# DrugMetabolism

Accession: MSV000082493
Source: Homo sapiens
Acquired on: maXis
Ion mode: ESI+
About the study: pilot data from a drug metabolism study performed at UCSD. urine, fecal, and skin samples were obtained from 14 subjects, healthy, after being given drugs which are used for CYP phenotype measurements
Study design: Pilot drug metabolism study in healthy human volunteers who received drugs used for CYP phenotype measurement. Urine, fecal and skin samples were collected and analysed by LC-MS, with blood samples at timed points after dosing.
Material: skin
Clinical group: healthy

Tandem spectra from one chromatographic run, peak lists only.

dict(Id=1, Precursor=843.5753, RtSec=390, mz=[843.5733, 841.5425, 117.0881, 411.1352, 505.3332, 401.2888, 841.1043, 500.3346, 115.0697, 175.1307], intensity=[100, 82, 13, 11, 9, 8, 8, 8, 8, 7])

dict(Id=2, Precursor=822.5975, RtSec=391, mz=[233.1738, 175.1306, 117.0878, 108.0819, 291.2164, 115.0708, 166.1263, 262.1962, 224.1693, 99.0767], intensity=[100, 66, 52, 43, 34, 32, 30, 29, 22, 19])

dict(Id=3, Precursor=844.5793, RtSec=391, mz=[844.5797, 841.5400, 842.5478, 842.5943, 365.1378, 842.0909, 679.4555, 499.3394, 737.4960, 445.2828], intensity=[100, 19, 12, 7, 3, 3, 2, 2, 2, 2])

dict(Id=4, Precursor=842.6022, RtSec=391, mz=[842.6105, 117.0881, 839.6739, 563.3828, 365.1388, 157.1240, 87.0384, 839.5540, 445.2828, 499.3327], intensity=[100, 78, 71, 61, 55, 54, 50, 46, 42, 42])

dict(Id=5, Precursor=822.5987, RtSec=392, mz=[175.1322, 233.1729, 117.0874, 157.1201, 262.1963, 291.2160, 204.1518, 137.1034, 115.0710, 87.0387], intensity=[100, 77, 57, 43, 42, 41, 39, 26, 23, 22])

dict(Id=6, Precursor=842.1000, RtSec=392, mz=[842.1041, 839.6511, 505.3318, 115.0700, 737.5044, 87.0386, 499.3415, 186.1316, 447.2959, 274.1898], intensity=[100, 68, 60, 42, 41, 35, 34, 31, 31, 28])

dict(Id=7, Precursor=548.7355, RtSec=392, mz=[117.0875, 108.0816, 137.1045, 157.1189, 233.1751, 175.1292, 115.0712, 337.1091, 166.1262, 97.0639], intensity=[100, 75, 51, 27, 26, 24, 23, 23, 17, 15])

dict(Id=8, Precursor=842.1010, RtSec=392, mz=[842.1107, 186.1243, 505.3299, 389.2489, 115.0719, 839.6644, 525.3541, 117.0878, 783.8808, 175.1269], intensity=[100, 60, 57, 56, 48, 47, 41, 40, 39, 35])

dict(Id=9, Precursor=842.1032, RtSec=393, mz=[842.1016, 175.1304, 117.0905, 563.3696, 233.1766, 389.2538, 679.4583, 186.1261, 273.1913, 302.2076], intensity=[100, 60, 42, 41, 39, 38, 38, 34, 33, 33])

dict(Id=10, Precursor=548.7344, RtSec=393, mz=[175.1296, 117.0864, 108.0813, 99.0744, 137.1030, 234.1853, 367.2680, 115.0717, 337.1087, 233.1731], intensity=[100, 95, 82, 47, 43, 40, 40, 31, 30, 27])

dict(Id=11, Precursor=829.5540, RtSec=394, mz=[244.1639, 829.5613, 215.1441, 273.1872, 186.1223, 563.3775, 175.1306, 302.2089, 737.5056, 117.0854], intensity=[100, 99, 82, 68, 67, 66, 64, 54, 53, 52])

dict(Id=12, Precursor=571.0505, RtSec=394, mz=[571.0529, 194.1076, 290.1519, 337.1057, 193.7758, 175.0674, 175.0875, 203.0900, 115.0704, 195.1047], intensity=[100, 20, 18, 17, 16, 14, 12, 12, 11, 11])

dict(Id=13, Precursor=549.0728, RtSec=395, mz=[108.0821, 117.0878, 175.1286, 137.1051, 166.1256, 233.1693, 262.1967, 337.1159, 534.4869, 205.0005], intensity=[100, 95, 74, 47, 44, 25, 15, 14, 13, 13])

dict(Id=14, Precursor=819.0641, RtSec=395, mz=[233.1729, 175.1316, 117.0875, 166.1262, 137.1033, 291.2141, 115.0713, 204.1503, 108.0824, 101.0932], intensity=[100, 97, 69, 67, 57, 47, 45, 44, 42, 34])

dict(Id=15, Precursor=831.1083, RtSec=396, mz=[273.1865, 829.5608, 244.1649, 186.1216, 302.2077, 175.1303, 679.4632, 117.0864, 215.1442, 447.2922], intensity=[100, 96, 90, 86, 71, 62, 55, 54, 51, 49])

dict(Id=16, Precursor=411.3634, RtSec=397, mz=[411.3664, 409.3796, 109.0956, 409.3504, 386.9675, 409.1856, 81.0606, 105.0380, 181.0637, 107.0832], intensity=[100, 22, 19, 16, 11, 9, 9, 8, 8, 8])

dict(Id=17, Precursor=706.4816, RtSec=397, mz=[365.1364, 366.1477, 706.4902, 401.2830, 408.2703, 703.4624, 157.1010, 512.0247, 704.5200, 155.0766], intensity=[100, 15, 15, 12, 6, 5, 4, 4, 4, 4])

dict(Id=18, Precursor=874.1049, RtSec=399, mz=[874.1031, 872.5977, 872.1396, 871.6115, 871.7057, 309.2883, 871.2736, 865.7422, 284.8729, 559.3998], intensity=[100, 78, 12, 10, 8, 7, 6, 5, 5, 5])

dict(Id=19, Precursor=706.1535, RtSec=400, mz=[365.1374, 706.1476, 366.1384, 209.1143, 273.1866, 197.0754, 117.0898, 367.1505, 688.4924, 238.1807], intensity=[100, 29, 27, 7, 7, 7, 6, 6, 6, 5])

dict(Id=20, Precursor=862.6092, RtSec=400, mz=[244.1641, 215.1443, 273.1834, 859.5835, 117.0874, 858.5786, 186.1239, 175.1311, 859.0896, 331.2273], intensity=[100, 82, 79, 78, 77, 75, 67, 55, 52, 50])

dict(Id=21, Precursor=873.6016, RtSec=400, mz=[873.5997, 871.6399, 621.4247, 233.1834, 853.6033, 737.4973, 871.1216, 447.2946, 871.4729, 217.0980], intensity=[100, 5, 5, 4, 4, 4, 4, 4, 4, 4])

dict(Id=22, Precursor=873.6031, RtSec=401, mz=[873.6017, 871.1284, 871.6276, 870.6230, 505.3415, 870.1102, 175.1289, 871.9902, 117.0871, 157.1169], intensity=[100, 6, 5, 5, 2, 2, 2, 2, 2, 2])

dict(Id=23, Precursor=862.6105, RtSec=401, mz=[859.0861, 858.5728, 117.0861, 175.1317, 99.0738, 505.3394, 244.1660, 859.5921, 273.1885, 215.1450], intensity=[100, 87, 79, 71, 67, 64, 64, 61, 58, 57])

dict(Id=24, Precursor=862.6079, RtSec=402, mz=[858.5817, 244.1656, 859.0776, 186.1228, 175.1341, 273.1853, 859.5864, 215.1427, 447.2943, 505.3352], intensity=[100, 93, 79, 71, 67, 66, 59, 56, 51, 50])

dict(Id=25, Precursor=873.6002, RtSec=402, mz=[873.5992, 871.1213, 871.6279, 117.0877, 870.6165, 186.1235, 447.2971, 870.1182, 302.2083, 505.3293], intensity=[100, 7, 6, 4, 3, 2, 2, 2, 2, 2])

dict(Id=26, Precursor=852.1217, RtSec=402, mz=[233.1721, 175.1305, 117.0873, 115.0714, 291.2155, 137.1043, 262.1940, 204.1538, 108.0819, 157.1185], intensity=[100, 76, 56, 47, 45, 40, 35, 29, 28, 24])

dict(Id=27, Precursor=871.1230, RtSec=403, mz=[871.1241, 621.4155, 186.1231, 175.1309, 117.0845, 679.4508, 273.1797, 505.3259, 737.4977, 87.0391], intensity=[100, 72, 65, 55, 52, 50, 40, 38, 38, 32])

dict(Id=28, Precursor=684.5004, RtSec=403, mz=[175.1322, 117.0877, 233.1742, 108.0819, 166.1259, 337.1023, 365.1355, 137.1057, 366.1375, 99.0740], intensity=[100, 66, 49, 42, 37, 32, 31, 28, 25, 24])

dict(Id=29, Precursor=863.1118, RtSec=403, mz=[186.1225, 273.1874, 215.1446, 302.2072, 244.1662, 117.0876, 505.3367, 737.5049, 859.0770, 175.1311], intensity=[100, 91, 85, 80, 76, 68, 61, 55, 52, 52])

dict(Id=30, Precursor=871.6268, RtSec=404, mz=[871.6232, 621.4134, 447.2953, 186.1228, 679.4626, 563.3758, 244.1644, 273.1838, 505.3417, 99.0735], intensity=[100, 52, 46, 39, 36, 35, 28, 28, 28, 26])

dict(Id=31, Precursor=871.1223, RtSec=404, mz=[871.1276, 737.5048, 505.3366, 447.2920, 302.2068, 244.1614, 679.4521, 621.4121, 233.1741, 862.6041], intensity=[100, 26, 26, 25, 23, 20, 16, 14, 14, 14])

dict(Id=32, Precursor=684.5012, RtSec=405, mz=[117.0863, 175.1315, 115.0723, 233.1761, 166.1246, 108.0806, 682.5843, 101.0944, 366.1395, 137.0994], intensity=[100, 47, 45, 31, 25, 24, 23, 21, 20, 19])

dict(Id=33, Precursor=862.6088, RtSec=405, mz=[244.1647, 186.1231, 273.1861, 215.1445, 859.0807, 302.2092, 175.1302, 233.1734, 117.0861, 331.2278], intensity=[100, 98, 97, 95, 76, 67, 61, 59, 56, 52])

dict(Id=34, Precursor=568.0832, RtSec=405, mz=[117.0877, 175.1309, 233.1770, 115.0697, 137.1026, 108.0838, 166.1293, 195.1499, 411.3635, 291.2214], intensity=[100, 73, 61, 42, 41, 38, 23, 23, 23, 21])

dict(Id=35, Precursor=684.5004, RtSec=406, mz=[175.1302, 117.0876, 108.0821, 137.1043, 233.1736, 99.0766, 115.0735, 366.1362, 166.1247, 195.1443], intensity=[100, 97, 38, 33, 30, 28, 27, 22, 21, 18])

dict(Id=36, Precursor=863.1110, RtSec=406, mz=[273.1870, 244.1659, 175.1312, 117.0867, 215.1440, 302.2076, 186.1234, 447.2910, 679.4603, 505.3372], intensity=[100, 99, 74, 71, 67, 66, 61, 48, 45, 45])

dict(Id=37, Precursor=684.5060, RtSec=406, mz=[117.0875, 175.1318, 137.1024, 115.0692, 166.1253, 367.1417, 366.1402, 233.1737, 291.2166, 681.5553], intensity=[100, 70, 48, 39, 35, 33, 29, 27, 26, 24])

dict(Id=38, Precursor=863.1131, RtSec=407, mz=[273.1865, 244.1657, 186.1229, 215.1438, 302.2076, 331.2274, 117.0872, 621.4169, 447.2940, 737.4996], intensity=[100, 92, 88, 83, 73, 70, 65, 56, 50, 48])

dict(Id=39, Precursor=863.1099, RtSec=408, mz=[215.1442, 273.1859, 186.1220, 244.1652, 302.2076, 679.4576, 117.0883, 737.4977, 389.2501, 447.2978], intensity=[100, 98, 74, 73, 69, 62, 60, 54, 50, 49])

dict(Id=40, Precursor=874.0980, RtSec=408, mz=[874.1011, 871.1266, 871.6230, 872.1406, 244.1656, 186.1218, 175.1335, 795.5293, 853.5927, 159.1377], intensity=[100, 9, 7, 4, 3, 2, 2, 2, 2, 2])

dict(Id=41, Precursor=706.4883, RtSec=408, mz=[365.1377, 706.4826, 366.1341, 283.2655, 175.1358, 233.1754, 496.3146, 267.1761, 465.6879, 337.0982], intensity=[100, 71, 20, 10, 9, 8, 6, 5, 5, 5])

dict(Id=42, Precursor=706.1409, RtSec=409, mz=[365.1371, 706.1447, 366.1371, 233.1747, 117.0890, 175.1314, 215.1427, 283.2635, 291.2152, 380.2527], intensity=[100, 79, 25, 15, 13, 10, 9, 9, 8, 8])

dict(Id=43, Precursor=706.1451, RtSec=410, mz=[365.1361, 706.1470, 366.1367, 283.2632, 704.5067, 325.2147, 115.0724, 117.0880, 175.1298, 233.1723], intensity=[100, 55, 23, 18, 12, 10, 9, 8, 8, 8])

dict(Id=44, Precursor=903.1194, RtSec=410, mz=[903.1198, 901.6155, 899.6327, 899.9717, 900.4993, 901.1423, 899.5416, 99.0772, 899.1259, 900.2018], intensity=[100, 96, 21, 18, 16, 16, 15, 12, 12, 11])

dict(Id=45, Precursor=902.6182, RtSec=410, mz=[902.6171, 900.6080, 900.1544, 899.5737, 900.6566, 217.1050, 291.1667, 169.0783, 651.4266, 899.1438], intensity=[100, 10, 9, 8, 7, 6, 5, 5, 4, 4])

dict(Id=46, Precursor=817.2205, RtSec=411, mz=[355.0688, 299.0640, 239.0926, 357.0696, 356.0692, 429.0890, 149.0413, 814.6440, 417.0380, 489.0548], intensity=[100, 40, 29, 27, 26, 22, 20, 20, 17, 16])

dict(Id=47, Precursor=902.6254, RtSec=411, mz=[902.6206, 900.6564, 900.1420, 899.5806, 853.5805, 899.9479, 129.0387, 203.0795, 501.3060, 795.5354], intensity=[100, 11, 10, 7, 5, 5, 4, 4, 4, 4])

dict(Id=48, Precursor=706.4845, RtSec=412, mz=[365.1357, 706.4818, 366.1371, 117.0892, 175.1284, 283.2624, 291.2101, 267.1787, 186.1211, 467.3039], intensity=[100, 71, 17, 12, 12, 12, 7, 6, 6, 5])

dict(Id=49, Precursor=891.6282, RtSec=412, mz=[888.0939, 888.6042, 117.0863, 887.5953, 273.1846, 244.1650, 302.2086, 115.0718, 101.0919, 503.3204], intensity=[100, 74, 70, 65, 59, 55, 45, 45, 37, 34])

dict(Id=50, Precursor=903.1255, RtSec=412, mz=[903.1249, 901.6127, 900.1427, 900.5941, 900.6498, 215.1403, 899.7003, 899.9528, 209.1156, 899.6426], intensity=[100, 36, 9, 5, 4, 4, 4, 4, 3, 3])

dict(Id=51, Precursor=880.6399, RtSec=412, mz=[233.1734, 175.1305, 117.0880, 108.0815, 217.1048, 157.1184, 262.1964, 137.1044, 195.1471, 166.1226], intensity=[100, 74, 58, 46, 42, 40, 39, 37, 35, 30])

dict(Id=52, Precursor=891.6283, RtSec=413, mz=[887.6006, 888.0974, 117.0870, 215.1454, 244.1671, 273.1882, 302.2056, 888.5981, 186.1215, 679.4574], intensity=[100, 77, 58, 54, 54, 45, 45, 41, 40, 33])

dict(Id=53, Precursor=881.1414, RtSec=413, mz=[175.1311, 291.2163, 233.1769, 117.0868, 99.0785, 157.1213, 166.1251, 262.1894, 217.0994, 108.0815], intensity=[100, 71, 71, 58, 33, 30, 24, 24, 23, 22])

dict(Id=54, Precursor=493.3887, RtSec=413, mz=[493.3879, 489.8056, 381.8011, 381.2627, 382.2701, 309.1308, 487.8204, 201.8642, 223.1305, 424.7938], intensity=[100, 21, 19, 18, 13, 10, 8, 8, 7, 7])

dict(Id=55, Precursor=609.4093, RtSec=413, mz=[609.4130, 115.0721, 233.1052, 607.5274, 194.7680, 328.1803, 387.2213, 217.1332, 607.4707, 570.9922], intensity=[100, 20, 18, 17, 16, 15, 14, 13, 13, 13])

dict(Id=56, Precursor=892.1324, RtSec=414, mz=[302.2056, 244.1632, 273.1866, 186.1223, 215.1449, 888.0952, 888.6028, 331.2276, 99.0760, 117.0873], intensity=[100, 76, 73, 69, 67, 66, 61, 56, 48, 46])

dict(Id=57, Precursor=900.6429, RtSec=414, mz=[900.6398, 117.0876, 563.3773, 795.5493, 447.2794, 899.1310, 101.0930, 737.5406, 157.1028, 273.1865], intensity=[100, 46, 40, 38, 30, 29, 27, 27, 26, 26])

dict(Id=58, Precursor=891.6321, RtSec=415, mz=[273.1863, 175.1295, 888.1040, 244.1657, 302.2088, 186.1232, 887.6026, 888.6014, 215.1435, 117.0867], intensity=[100, 88, 81, 78, 65, 56, 55, 52, 48, 46])

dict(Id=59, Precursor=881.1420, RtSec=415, mz=[175.1315, 233.1755, 117.0881, 291.2166, 137.1050, 204.1519, 157.1207, 166.1276, 115.0718, 262.1968], intensity=[100, 69, 59, 51, 42, 36, 34, 29, 25, 22])

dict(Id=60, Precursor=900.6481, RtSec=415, mz=[900.6411, 215.1415, 186.1230, 621.4172, 679.4592, 157.1017, 101.0934, 680.4565, 185.1178, 737.5050], intensity=[100, 45, 44, 39, 38, 33, 32, 32, 29, 25])

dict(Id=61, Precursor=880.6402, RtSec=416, mz=[117.0865, 233.1729, 175.1308, 262.1958, 166.1249, 108.0816, 204.1545, 99.0761, 291.2178, 115.0718], intensity=[100, 98, 93, 76, 54, 53, 52, 50, 49, 40])

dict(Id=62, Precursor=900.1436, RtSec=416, mz=[900.1385, 186.1225, 117.0873, 621.4243, 302.2100, 679.4648, 737.4952, 291.2181, 175.1329, 233.1758], intensity=[100, 26, 23, 21, 19, 19, 16, 14, 13, 13])

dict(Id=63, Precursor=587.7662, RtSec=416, mz=[108.0818, 586.0424, 175.1332, 117.0867, 137.1057, 115.0720, 101.0937, 99.0770, 233.1757, 87.0367], intensity=[100, 84, 66, 62, 40, 40, 31, 30, 27, 22])

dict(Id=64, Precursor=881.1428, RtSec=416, mz=[175.1310, 117.0869, 233.1735, 291.2156, 262.1947, 101.0918, 204.1530, 157.1205, 108.0820, 115.0722], intensity=[100, 79, 75, 51, 48, 37, 33, 31, 31, 28])

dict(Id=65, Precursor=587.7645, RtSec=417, mz=[175.1315, 117.0871, 137.1041, 108.0813, 233.1738, 558.0110, 115.0721, 586.0444, 166.1240, 99.0757], intensity=[100, 99, 49, 47, 43, 40, 36, 33, 32, 29])

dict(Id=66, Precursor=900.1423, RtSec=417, mz=[900.1426, 447.2988, 186.1235, 737.4996, 448.3036, 505.3293, 175.1333, 244.1635, 621.4178, 795.4996], intensity=[100, 42, 34, 25, 17, 17, 14, 13, 13, 12])

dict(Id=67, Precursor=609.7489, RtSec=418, mz=[609.7440, 232.1100, 233.1735, 193.7735, 228.8118, 155.0762, 203.0865, 592.5687, 496.3291, 530.3981], intensity=[100, 17, 12, 12, 11, 10, 10, 10, 9, 9])

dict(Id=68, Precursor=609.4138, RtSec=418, mz=[609.4108, 174.0697, 290.1516, 291.1657, 175.1296, 213.1147, 115.0713, 117.0895, 529.4042, 357.2059], intensity=[100, 16, 15, 13, 12, 12, 11, 11, 11, 10])

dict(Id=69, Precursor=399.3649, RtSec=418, mz=[399.3655, 378.0032, 299.1661, 115.9632, 97.0621, 387.0020, 367.9978, 101.0905, 327.9882, 330.9738], intensity=[100, 51, 16, 15, 14, 13, 12, 12, 11, 11])

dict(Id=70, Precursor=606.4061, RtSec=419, mz=[175.0901, 117.0881, 203.0918, 175.1317, 365.1383, 603.4903, 194.1169, 155.0792, 263.1289, 247.0479], intensity=[100, 85, 68, 60, 59, 56, 53, 49, 39, 35])

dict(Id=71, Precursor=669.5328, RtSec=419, mz=[669.5288, 666.4371, 667.5358, 607.3870, 295.2010, 329.0408, 365.1420, 667.6140, 665.4395, 667.4555], intensity=[100, 13, 8, 8, 7, 7, 7, 7, 6, 6])

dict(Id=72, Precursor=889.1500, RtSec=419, mz=[273.1865, 302.2079, 186.1225, 563.3796, 244.1642, 175.1294, 505.3304, 737.5040, 117.0869, 215.1437], intensity=[100, 89, 80, 66, 64, 60, 57, 54, 51, 51])

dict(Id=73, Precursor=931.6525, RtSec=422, mz=[931.6388, 929.5967, 929.6276, 928.6512, 911.6317, 679.4708, 930.1266, 803.9092, 300.0946, 211.2006], intensity=[100, 36, 36, 32, 24, 24, 17, 16, 13, 12])

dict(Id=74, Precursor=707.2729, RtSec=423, mz=[365.1346, 366.1393, 175.1314, 108.0810, 705.5038, 293.2086, 401.2854, 283.2695, 117.0870, 115.0693], intensity=[100, 35, 11, 8, 7, 7, 6, 6, 6, 6])

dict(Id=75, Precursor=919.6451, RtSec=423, mz=[916.6263, 917.1295, 186.1203, 917.6142, 302.2048, 273.1871, 331.2169, 233.1739, 447.2899, 244.1606], intensity=[100, 63, 40, 35, 35, 33, 26, 25, 25, 23])

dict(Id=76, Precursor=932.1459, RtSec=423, mz=[932.1428, 930.6326, 929.5930, 929.1692, 928.6629, 929.6776, 930.1765, 621.4215, 680.4553, 426.3252], intensity=[100, 46, 16, 10, 9, 7, 6, 6, 5, 4])

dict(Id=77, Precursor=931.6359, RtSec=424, mz=[931.6433, 929.1664, 929.6643, 927.6335, 863.4506, 615.2103, 928.7061, 621.4199, 929.5923, 681.4667], intensity=[100, 15, 11, 7, 6, 5, 5, 5, 5, 5])

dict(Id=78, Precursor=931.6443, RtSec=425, mz=[931.6423, 929.1540, 929.6787, 928.6573, 929.6048, 505.3361, 186.1179, 418.2905, 911.6225, 928.1578], intensity=[100, 9, 8, 4, 4, 3, 3, 3, 3, 3])

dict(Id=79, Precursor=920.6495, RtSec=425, mz=[916.6229, 917.1272, 917.6196, 157.1199, 215.1447, 795.5503, 244.1675, 621.4177, 117.0846, 272.1824], intensity=[100, 94, 68, 35, 34, 32, 31, 27, 26, 25])

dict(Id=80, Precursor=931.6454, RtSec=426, mz=[931.6415, 929.6717, 929.1710, 929.5823, 679.4619, 928.1477, 233.1848, 928.6580, 447.2965, 214.1167], intensity=[100, 13, 7, 4, 2, 2, 2, 2, 2, 2])

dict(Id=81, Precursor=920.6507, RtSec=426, mz=[917.1219, 917.6280, 447.2970, 916.6159, 273.1878, 918.1163, 117.0875, 175.1299, 795.5547, 244.1706], intensity=[100, 52, 43, 39, 38, 34, 33, 32, 32, 31])

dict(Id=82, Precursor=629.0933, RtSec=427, mz=[629.0921, 625.5006, 626.4998, 621.4074, 262.1939, 358.1999, 174.0752, 627.5167, 244.1641, 409.2661], intensity=[100, 44, 26, 12, 10, 9, 8, 8, 8, 7])

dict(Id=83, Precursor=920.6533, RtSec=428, mz=[273.1890, 215.1414, 331.2298, 175.1307, 505.3355, 916.6171, 117.0866, 233.1723, 917.1159, 186.1236], intensity=[100, 87, 66, 65, 64, 64, 64, 61, 60, 59])

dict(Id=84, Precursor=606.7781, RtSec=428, mz=[117.0872, 175.1324, 108.0821, 233.1738, 137.1023, 87.0393, 291.2138, 365.1346, 227.1985, 157.1211], intensity=[100, 58, 56, 47, 31, 30, 27, 26, 23, 23])

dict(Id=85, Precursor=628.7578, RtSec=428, mz=[628.7621, 625.5011, 626.5012, 115.0727, 290.1580, 203.0880, 365.1472, 213.7832, 99.0798, 624.8396], intensity=[100, 68, 37, 17, 16, 15, 13, 10, 9, 9])

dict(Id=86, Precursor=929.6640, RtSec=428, mz=[929.6645, 911.6229, 737.4968, 505.3321, 679.4730, 447.2982, 621.4194, 795.5420, 563.3699, 796.5522], intensity=[100, 29, 27, 22, 20, 19, 19, 19, 18, 18])

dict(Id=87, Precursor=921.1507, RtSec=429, mz=[215.1428, 273.1869, 331.2294, 117.0880, 302.2084, 244.1684, 175.1300, 679.4564, 157.1012, 186.1228], intensity=[100, 93, 68, 65, 64, 60, 59, 53, 40, 40])

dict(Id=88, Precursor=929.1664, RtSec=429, mz=[929.1650, 679.4622, 186.1224, 244.1664, 737.4944, 563.3765, 273.1880, 926.6694, 853.5936, 389.2464], intensity=[100, 30, 26, 21, 17, 12, 11, 11, 10, 10])

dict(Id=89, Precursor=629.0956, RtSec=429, mz=[629.0931, 625.4961, 626.5182, 261.1331, 175.1285, 193.7748, 232.1127, 290.1570, 117.0859, 115.0700], intensity=[100, 26, 14, 14, 10, 10, 10, 10, 9, 8])

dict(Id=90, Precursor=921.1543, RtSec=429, mz=[273.1871, 302.2075, 244.1660, 117.0875, 233.1740, 331.2285, 447.2993, 389.2694, 175.1303, 737.4991], intensity=[100, 98, 81, 76, 60, 59, 57, 55, 54, 54])

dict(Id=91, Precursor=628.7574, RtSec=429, mz=[628.7598, 626.5048, 625.5151, 99.0766, 117.0872, 233.1761, 621.4149, 232.1129, 328.1808, 328.6852], intensity=[100, 21, 16, 12, 11, 11, 10, 10, 9, 7])

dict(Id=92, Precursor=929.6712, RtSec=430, mz=[929.6629, 621.4152, 447.2882, 853.5806, 157.1186, 795.5427, 215.1458, 679.4572, 273.1919, 737.4940], intensity=[100, 31, 30, 27, 19, 19, 18, 17, 15, 14])

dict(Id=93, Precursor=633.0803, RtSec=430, mz=[629.4291, 629.7637, 633.0762, 283.2674, 203.0878, 352.3155, 630.0956, 363.1292, 621.4359, 213.1194], intensity=[100, 32, 29, 18, 16, 15, 15, 12, 12, 11])

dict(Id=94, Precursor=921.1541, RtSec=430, mz=[244.1650, 273.1870, 215.1444, 186.1213, 302.2081, 621.4212, 175.1320, 389.2580, 117.0882, 679.4639], intensity=[100, 93, 87, 76, 74, 69, 65, 63, 62, 61])

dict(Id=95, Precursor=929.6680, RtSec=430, mz=[929.6718, 117.0876, 679.4648, 447.2904, 621.4202, 796.5430, 795.5414, 505.3325, 563.3805, 244.1674], intensity=[100, 53, 37, 28, 23, 22, 19, 18, 18, 18])

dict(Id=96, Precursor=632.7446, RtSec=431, mz=[629.0933, 629.4263, 629.7679, 621.4150, 203.0913, 249.0650, 319.1808, 632.7415, 506.3476, 563.3691], intensity=[100, 61, 44, 23, 14, 11, 10, 9, 9, 9])

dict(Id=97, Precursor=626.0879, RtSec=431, mz=[623.0316, 624.0347, 622.0284, 540.0052, 203.0926, 541.0114, 623.5224, 331.9506, 477.9904, 193.7719], intensity=[100, 20, 20, 4, 3, 3, 2, 2, 2, 1])

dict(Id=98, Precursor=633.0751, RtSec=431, mz=[629.4327, 629.7678, 630.1031, 633.0720, 249.0622, 629.0942, 261.1344, 621.4123, 481.2290, 630.4435], intensity=[100, 51, 38, 28, 25, 25, 22, 21, 20, 18])

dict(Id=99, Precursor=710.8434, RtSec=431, mz=[365.1356, 366.1389, 707.5797, 708.5937, 157.1197, 166.1261, 108.0801, 233.1703, 115.0710, 367.1451], intensity=[100, 36, 28, 19, 15, 14, 13, 13, 12, 11])

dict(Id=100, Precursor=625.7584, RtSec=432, mz=[622.0281, 623.0321, 624.0325, 539.9997, 558.0190, 477.9865, 413.9758, 245.9337, 247.9302, 475.9961], intensity=[100, 78, 14, 6, 4, 4, 3, 2, 2, 2])
